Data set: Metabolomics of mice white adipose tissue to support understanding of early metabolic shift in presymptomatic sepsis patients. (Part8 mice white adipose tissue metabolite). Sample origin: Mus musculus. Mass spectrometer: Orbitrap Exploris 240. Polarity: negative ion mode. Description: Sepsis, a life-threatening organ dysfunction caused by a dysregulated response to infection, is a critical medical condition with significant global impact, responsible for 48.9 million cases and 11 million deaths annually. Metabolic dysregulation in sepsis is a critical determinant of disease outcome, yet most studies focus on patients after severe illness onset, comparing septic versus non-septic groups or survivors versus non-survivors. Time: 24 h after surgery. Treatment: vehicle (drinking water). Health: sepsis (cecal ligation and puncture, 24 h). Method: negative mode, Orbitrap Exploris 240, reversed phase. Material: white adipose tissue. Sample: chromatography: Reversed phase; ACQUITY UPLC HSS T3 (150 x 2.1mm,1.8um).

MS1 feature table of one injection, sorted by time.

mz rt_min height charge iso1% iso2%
578.279 7.13 5.7e4 - - -
200.129 7.13 5.1e4 - - -
447.262 7.14 1.3e5 - - -
843.903 7.14 9.0e4 2 94 -
561.255 7.14 4.0e4 - - -
243.124 7.16 5.6e4 - - -
213.015 7.16 4.8e4 - - -
356.255 7.17 1.2e5 1 19 -
343.140 7.17 5.1e4 - - -
470.249 7.17 4.7e4 - - -
299.919 7.19 1.2e5 - - -
398.191 7.19 7.3e4 - - -
142.914 7.19 6.4e4 - - -
195.103 7.19 5.8e4 - - -
130.936 7.19 4.7e4 - - -
151.113 7.19 4.7e4 - - -
134.895 7.19 4.4e4 - - -
219.066 7.19 3.8e4 - - -
228.846 7.19 3.6e4 - - -
186.904 7.19 3.4e4 - - -
347.193 7.19 3.2e4 - - -
231.124 7.20 3.1e4 - - -
375.166 7.23 3.3e4 - - -
102.934 7.24 4.5e4 - - -
271.119 7.24 3.8e4 - - -
175.098 7.24 3.3e4 - - -
185.082 7.25 1.6e5 - - -
183.005 7.25 1.3e5 - - -
167.108 7.25 9.1e4 - - -
360.239 7.25 5.3e4 - - -
684.395 7.25 4.7e4 - - -
230.986 7.25 3.2e4 - - -
390.240 7.26 1.1e5 1 21 -
243.124 7.26 8.0e4 - - -
249.032 7.27 1.2e5 - - -
611.414 7.27 4.8e4 - - -
301.932 7.27 3.4e4 - - -
299.935 7.28 9.5e4 - - -
125.097 7.29 1.5e5 - - -
224.027 7.29 1.1e5 - - -
